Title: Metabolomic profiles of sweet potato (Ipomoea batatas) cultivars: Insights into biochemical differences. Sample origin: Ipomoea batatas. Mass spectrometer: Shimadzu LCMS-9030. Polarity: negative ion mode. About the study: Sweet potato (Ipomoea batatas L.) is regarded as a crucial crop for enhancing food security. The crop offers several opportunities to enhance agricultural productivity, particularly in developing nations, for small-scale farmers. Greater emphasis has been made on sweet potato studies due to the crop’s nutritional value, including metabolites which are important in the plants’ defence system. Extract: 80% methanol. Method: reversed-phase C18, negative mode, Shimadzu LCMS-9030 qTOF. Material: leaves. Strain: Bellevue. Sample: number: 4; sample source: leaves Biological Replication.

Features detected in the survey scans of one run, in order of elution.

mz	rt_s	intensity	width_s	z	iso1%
708.0049	181	2.0e3	3	-	-
708.0929	181	9.4e2	2	-	-
353.6562	181	1.7e3	2	-	-
709.3378	181	1.0e3	3	-	-
709.0508	181	1.9e3	2	-	-
707.5095	181	1.2e3	2	-	-
353.8277	181	1.3e3	2	-	-
708.4854	181	1.3e3	2	-	-
723.1267	181	8.7e2	17	-	-
708.9404	182	1.2e3	1	-	-
707.8234	182	1.0e3	3	-	-
708.5884	182	1.0e3	2	1	58
707.6837	182	1.5e3	2	-	-
354.4574	182	1.2e3	5	-	-
709.0378	182	1.2e3	3	-	-
707.6011	182	9.7e2	2	-	-
531.1156	182	1.5e3	12	-	-
353.9471	182	9.3e2	5	-	-
177.0190	182	9.5e2	11	-	-
708.3142	183	1.8e3	2	-	-
353.7323	183	1.6e3	1	-	-
708.1031	183	1.6e3	1	-	-
708.0175	183	1.6e3	3	-	-
353.6785	183	1.5e3	6	-	-
353.0353	183	1.5e3	2	-	-
707.5348	183	1.4e3	2	-	-
707.7537	183	1.4e3	2	-	-
857.3859	184	1.0e3	2	-	-
707.7196	184	1.2e3	1	-	-
353.6222	184	9.0e2	3	-	-
353.6640	184	1.3e3	2	3	36
708.5555	184	1.9e3	3	2	80
708.8048	184	1.7e3	2	-	-
708.6200	184	1.2e3	2	-	-
707.8618	184	1.1e3	2	-	-
353.5535	185	1.3e3	5	-	-
708.6361	185	9.3e2	1	-	-
191.1412	185	1.6e3	3	-	-
707.8460	185	1.4e3	2	-	-
353.9471	185	1.2e3	3	-	-
709.5571	185	8.8e2	3	-	-
707.4534	186	1.2e3	3	-	-
391.0499	186	9.5e2	3	-	-
744.6310	186	8.6e2	11	-	-
353.6547	186	1.8e3	3	-	-
707.9813	186	2.3e3	1	-	-
707.7431	186	1.7e3	2	-	-
708.6718	186	1.6e3	2	-	-
709.1225	186	1.5e3	2	-	-
709.0858	186	1.5e3	9	-	-
730.3273	186	1.1e3	1	-	-
708.5190	186	1.0e3	3	-	-
353.8972	186	9.0e2	8	-	-
708.3917	186	2.5e3	1	2	60
707.4649	186	2.5e3	4	-	-
708.6049	186	2.4e3	2	-	-
354.3023	186	1.6e3	23	-	-
707.8299	186	1.6e3	2	-	-
707.5825	186	1.2e3	2	-	-
707.1172	187	8.9e2	1	-	-
707.5490	187	1.2e3	2	-	-
353.4164	187	1.1e3	16	-	-
353.3672	187	1.8e3	2	-	-
708.5817	187	1.8e3	3	-	-
707.8972	187	1.6e3	3	-	-
354.5406	187	1.0e3	14	-	-
708.8664	187	1.5e3	10	1	33
709.5370	187	1.1e3	3	-	-
354.3449	187	1.3e3	12	-	-
708.4443	187	1.1e3	2	-	-
435.0704	188	3.2e3	24	1	26
708.4531	188	2.0e3	11	-	-
707.8578	188	1.3e3	1	-	-
354.2552	188	1.0e3	20	-	-
355.2055	188	9.5e2	21	3	49
761.1011	188	3.0e3	20	-	-
356.0983	188	2.3e3	21	1	17
708.7692	188	1.8e3	7	-	-
353.7689	188	9.6e2	3	-	-
708.0186	188	2.0e3	3	-	-
708.9352	188	1.6e3	4	-	-
453.0600	188	9.3e2	5	-	-
708.4929	189	1.8e3	3	2	123
354.1865	189	1.6e3	8	-	-
708.9575	189	1.6e3	7	-	-
708.7372	189	1.0e3	2	-	-
353.6005	189	2.4e3	9	-	-
709.3679	189	1.9e3	9	-	-
746.1419	189	1.3e3	21	-	-
709.6256	189	1.1e3	10	-	-
452.0633	189	2.4e3	16	-	-
707.4725	189	1.7e3	1	-	-
353.8340	189	1.6e3	7	-	-
707.6727	189	1.5e3	5	-	-
709.7745	189	1.2e3	2	-	-
708.7078	189	8.3e2	6	-	-
707.7820	189	2.3e3	2	3	71
709.5317	189	1.7e3	3	-	-
708.0787	189	1.0e3	3	-	-
709.6636	189	9.1e2	8	-	-
708.1331	189	1.6e3	4	3	131
709.4512	189	1.4e3	8	-	-
707.4935	189	1.3e3	4	-	-
354.3897	189	1.3e3	13	3	87
745.1386	190	2.9e3	21	-	-
708.3126	190	2.4e3	3	-	-
354.5140	190	1.1e3	16	-	-
354.6601	190	8.3e2	16	-	-
353.6575	190	1.9e3	5	-	-
732.1734	190	1.4e3	18	-	-
708.6412	190	1.3e3	4	-	-
707.4133	190	1.1e3	6	3	181
707.5514	190	2.0e3	3	-	-
353.7232	190	1.8e3	4	-	-
353.3891	190	1.6e3	10	-	-
709.4083	190	1.3e3	9	2	65
762.1042	190	1.2e3	7	1	49
708.6768	190	1.2e3	6	-	-
707.6455	190	1.2e3	7	-	-
191.1494	190	1.1e3	17	-	-
353.6220	190	1.1e3	4	-	-
353.9684	190	9.8e2	2	-	-
707.9954	190	2.6e3	2	-	-
711.1953	190	2.0e3	13	-	-
353.3634	190	1.9e3	6	3	59
353.3299	190	1.7e3	3	-	-
353.7891	190	1.5e3	9	-	-
354.8403	190	8.6e2	7	-	-
353.5958	191	1.7e3	4	-	-
708.9376	191	1.7e3	3	-	-
707.7923	191	1.6e3	2	-	-
354.4106	191	1.4e3	10	3	89
354.3662	191	1.4e3	20	-	-
354.4839	191	1.2e3	19	-	-
354.4335	191	1.2e3	12	-	-
353.4433	191	1.1e3	8	-	-
354.6897	191	9.5e2	11	-	-
708.9635	191	1.9e3	2	-	-
353.8142	191	1.1e3	2	-	-
707.8456	191	1.6e3	5	-	-
727.1718	191	1.6e3	13	-	-
707.9040	191	1.6e3	2	-	-
708.8355	191	1.5e3	7	-	-
709.5892	191	1.2e3	4	-	-
351.0726	191	2.4e3	21	-	-
706.1737	191	2.3e3	13	-	-
707.8208	191	2.3e3	2	-	-
353.4854	191	1.7e3	16	-	-
708.5503	191	1.5e3	4	-	-
353.9207	191	1.3e3	9	-	-
385.0778	191	1.1e3	17	-	-
354.0112	191	1.0e3	9	-	-
709.4926	192	1.4e3	10	2	59
353.9450	192	1.2e3	5	3	106
709.7014	192	9.0e2	3	-	-
355.2307	192	8.4e2	11	-	-
549.1114	192	8.4e2	2	-	-
708.9524	192	2.1e3	2	-	-
354.2319	192	1.6e3	24	-	-
354.3257	192	1.5e3	13	-	-
680.1403	192	1.4e3	12	-	-
707.6840	192	1.2e3	2	-	-
353.9247	192	1.0e3	7	-	-
707.3561	192	2.9e3	8	-	-
354.2085	192	2.5e3	23	-	-
659.1613	192	2.4e3	12	1	43
353.5561	192	2.2e3	4	-	-
325.0933	192	2.1e3	19	-	-
708.9039	192	1.9e3	7	1	47
708.3128	192	1.5e3	1	1	64
353.4580	192	1.5e3	5	-	-
729.3446	192	1.2e3	5	-	-
709.3271	193	2.1e3	3	-	-
709.1211	193	1.9e3	4	-	-
708.1106	193	1.6e3	2	-	-
709.0256	193	2.6e3	7	-	-
367.0677	193	2.0e3	23	-	-
353.6564	193	1.6e3	3	-	-
721.1639	193	1.7e3	20	-	-
707.9464	193	1.6e3	2	-	-
707.6408	193	1.3e3	3	-	-
453.0126	193	1.3e3	28	-	-
709.5448	193	1.3e3	2	-	-
709.0545	194	2.2e3	2	-	-
707.4811	194	1.7e3	2	2	78
708.0470	194	1.5e3	2	-	-
729.3044	194	1.5e3	7	-	-
193.0606	194	8.5e2	20	-	-
708.9599	194	1.6e3	2	-	-
354.0545	194	1.3e3	13	-	-
710.1416	194	1.1e3	4	-	-
353.6790	194	1.7e3	3	-	-
708.1338	194	1.4e3	3	-	-
709.0243	194	1.1e3	2	-	-
355.1801	194	8.7e2	15	-	-
708.6011	194	1.7e3	2	-	-
579.1412	194	1.3e3	9	-	-
368.0730	194	8.2e2	14	-	-
353.4042	195	1.8e3	2	-	-
353.3682	195	1.2e3	3	-	-
709.3098	195	1.4e3	1	-	-
933.2406	195	1.2e3	6	-	-
708.5150	195	2.1e3	1	-	-
443.0836	195	2.6e3	25	-	-
353.0051	195	2.0e3	2	2	49
353.3037	195	1.2e3	3	-	-
708.4758	196	1.8e3	2	-	-
452.0058	196	1.5e3	28	-	-
707.7583	196	1.3e3	2	3	72
707.9214	196	1.3e3	3	-	-
707.5410	196	1.2e3	2	-	-
379.5443	196	8.4e2	7	-	-
708.0140	196	2.3e3	1	-	-
353.6365	196	1.2e3	3	-	-
708.5870	196	1.1e3	2	-	-
444.0859	196	9.5e2	2	-	-
708.3746	196	1.8e3	2	-	-
708.1177	196	1.1e3	3	-	-
352.0772	196	1.0e3	18	-	-
465.0717	196	1.0e3	27	-	-
707.4802	197	1.2e3	1	-	-
383.0621	197	8.8e2	17	-	-
353.9524	197	8.8e2	4	-	-
353.6519	197	1.8e3	2	-	-
708.3192	197	1.5e3	2	-	-
751.1488	197	1.1e3	26	-	-
353.0110	197	1.2e3	1	-	-
391.0448	198	9.5e2	8	-	-
413.0448	198	1.0e3	6	-	-
788.1990	199	2.8e3	4	1	33
411.0471	199	2.3e3	10	-	-
353.6747	199	1.1e3	1	-	-
599.1995	199	9.6e2	8	-	-
437.0430	199	1.2e3	9	-	-
833.2016	199	8.7e2	4	-	-
443.0587	200	1.8e3	8	-	-
519.1135	200	1.4e3	6	-	-
539.1184	200	8.5e2	7	-	-
353.4806	200	9.8e2	2	-	-
453.1301	200	9.7e2	7	-	-
855.1854	200	8.2e2	2	-	-
487.1036	200	1.4e3	6	1	36
416.0841	200	1.1e3	12	-	-
527.1418	201	1.0e3	5	-	-
591.1155	201	9.0e2	6	-	-
707.3273	201	1.1e3	2	-	-
353.5860	201	9.5e2	2	-	-
611.1608	201	2.8e3	7	1	33
819.2329	201	1.7e3	5	-	-
665.1747	201	1.4e3	7	-	-
389.0647	201	8.6e2	11	-	-
391.0451	201	8.6e2	2	-	-
803.2268	202	2.7e3	6	1	46
728.1546	202	1.8e3	9	-	-
191.0145	202	2.0e3	4	-	-
499.1103	202	8.2e2	5	-	-
843.2136	202	1.0e3	4	-	-
413.1672	202	1.0e3	7	-	-
819.2044	202	9.0e2	2	-	-
641.1536	203	1.7e3	5	-	-
383.0456	203	1.4e3	11	-	-
842.2098	203	2.3e3	5	-	-
411.1281	203	1.1e3	5	-	-
509.1310	203	2.4e3	6	1	34
319.0825	203	2.8e3	5	1	21
427.0890	203	2.2e3	6	-	-
627.1544	204	1.4e3	11	-	-
807.2152	204	1.1e3	6	-	-
585.1478	204	8.1e2	3	-	-
609.1473	204	1.3e3	6	-	-
343.0944	205	9.2e2	4	-	-
342.0916	205	3.3e3	5	1	32
717.1666	205	1.3e3	4	1	46
399.0436	205	8.4e2	6	-	-
409.0761	205	2.3e3	4	1	20
594.1408	205	2.2e3	4	-	-
555.1258	205	8.3e2	2	-	-
696.1879	205	1.4e3	5	-	-
545.1521	205	9.1e2	5	-	-
600.1311	205	8.7e2	4	-	-
477.1049	205	8.2e2	5	-	-
353.2018	206	2.9e3	4	-	-
386.1181	206	1.2e3	3	-	-
841.2411	206	2.4e3	4	1	55
337.0929	206	1.5e3	5	-	-
643.1635	206	9.9e2	4	-	-
473.1303	206	9.0e2	4	-	-
705.0996	206	8.3e2	5	-	-
769.2030	206	8.1e2	2	-	-
523.1229	207	2.8e3	4	-	-
515.1376	207	1.9e3	4	-	-
403.0642	207	8.5e2	3	-	-
329.0904	207	1.9e3	8	-	-
683.1847	207	1.3e3	4	-	-
525.1232	207	1.2e3	4	-	-
651.1587	207	1.2e3	5	-	-
383.0083	207	9.6e2	5	-	-
335.0777	207	2.8e3	5	1	25
579.1446	207	1.9e3	4	-	-
488.1505	207	1.5e3	5	-	-
709.1587	207	1.3e3	5	1	45
367.1039	207	1.8e3	5	-	-
469.1357	207	1.6e3	6	-	-
207.0509	207	1.6e3	3	-	-
245.0819	207	1.2e3	3	-	-
481.1365	207	1.2e3	5	-	-
595.1424	207	1.1e3	4	-	-
447.0944	207	9.2e2	4	-	-
423.0901	207	9.1e2	2	-	-
524.1260	207	8.8e2	4	-	-
499.1465	207	1.9e3	3	-	-
191.0192	207	1.3e3	2	-	-
502.1226	207	1.1e3	5	-	-
449.1098	208	1.8e3	4	1	37
449.2037	208	1.0e3	9	-	-
391.0652	208	9.0e2	4	-	-
315.1085	208	8.6e2	4	-	-
297.0622	208	1.4e3	3	-	-
371.0950	208	1.4e3	4	-	-
819.2376	208	1.0e3	4	-	-
488.1072	208	8.2e2	7	-	-
487.1007	208	1.1e3	3	-	-
499.1100	208	8.8e2	4	-	-
807.1997	208	8.5e2	2	-	-
501.1182	208	3.3e3	6	-	-
543.0458	208	2.6e3	4	-	-
512.1501	208	1.7e3	7	-	-
429.1421	208	1.3e3	7	-	-
481.1005	209	2.1e3	4	-	-
365.0743	209	1.7e3	5	-	-
977.2233	209	1.1e3	7	-	-
407.0451	209	3.2e3	5	1	24
549.1246	209	1.0e3	5	-	-
927.2094	209	9.7e2	3	-	-
364.0792	209	3.3e3	5	-	-
327.0502	209	2.2e3	7	-	-
805.1885	209	2.2e3	2	1	43
497.1308	209	1.0e3	4	-	-
781.1984	209	8.5e2	4	-	-
593.1123	209	8.2e2	8	-	-
353.2002	209	2.9e3	3	-	-
924.2503	209	1.2e3	5	-	-
467.1490	209	2.8e3	5	-	-
503.1174	209	1.5e3	4	-	-
636.1423	209	1.4e3	4	-	-
445.1073	209	1.3e3	4	2	68
663.1554	209	9.5e2	4	-	-
457.1359	210	1.4e3	5	-	-
923.2481	210	2.3e3	5	-	-
597.1756	210	1.8e3	4	-	-
723.1806	210	9.4e2	3	-	-
353.5886	210	1.1e3	2	-	-
443.0590	210	9.1e2	6	-	-
660.1663	210	1.2e3	4	-	-
479.1206	210	9.3e2	7	-	-
641.1524	210	8.7e2	4	-	-
717.1716	211	1.9e3	5	-	-
931.2215	211	1.5e3	6	-	-
839.2052	211	9.0e2	3	-	-
706.1726	211	8.5e2	11	-	-
303.0884	211	9.8e2	5	-	-
730.1704	211	2.4e3	5	-	-
681.1492	211	2.1e3	4	1	46
555.1151	211	1.1e3	3	-	-
511.1096	211	8.3e2	6	-	-
466.1128	211	2.7e3	5	1	20
659.1650	211	2.6e3	4	-	-
771.1999	211	1.9e3	5	1	44
932.2279	211	8.5e2	4	-	-
354.1850	211	1.8e3	1	-	-
973.2301	211	1.0e3	6	-	-
354.3446	211	8.2e2	3	-	-
718.1759	211	8.2e2	4	-	-
979.2391	212	3.0e3	4	1	55
751.1524	212	1.8e3	5	-	-
356.0997	212	1.5e3	6	-	-
715.1697	212	1.1e3	5	-	-
354.2320	212	1.0e3	5	-	-
353.3644	212	1.0e3	2	-	-
354.3021	212	8.9e2	4	-	-
354.2774	212	8.9e2	4	-	-
475.1186	212	3.1e3	5	2	48
731.1728	212	1.3e3	2	-	-
477.1237	212	1.0e3	3	-	-
658.1583	212	2.5e3	5	-	-
354.2086	212	1.4e3	6	-	-
305.1805	212	2.5e3	2	-	-
740.1767	212	1.8e3	9	1	35
466.6147	212	1.7e3	3	-	-
353.6370	212	9.4e2	3	-	-
353.3326	212	8.8e2	5	-	-
710.1924	213	1.4e3	4	-	-
825.2095	213	8.8e2	5	-	-
451.0621	213	1.9e3	6	-	-
929.2160	213	1.5e3	5	-	-
461.1674	213	1.5e3	4	-	-
387.1294	213	9.2e2	6	-	-
353.6716	214	1.1e3	4	-	-
353.5248	214	1.1e3	3	-	-
785.1554	214	1.5e3	5	-	-
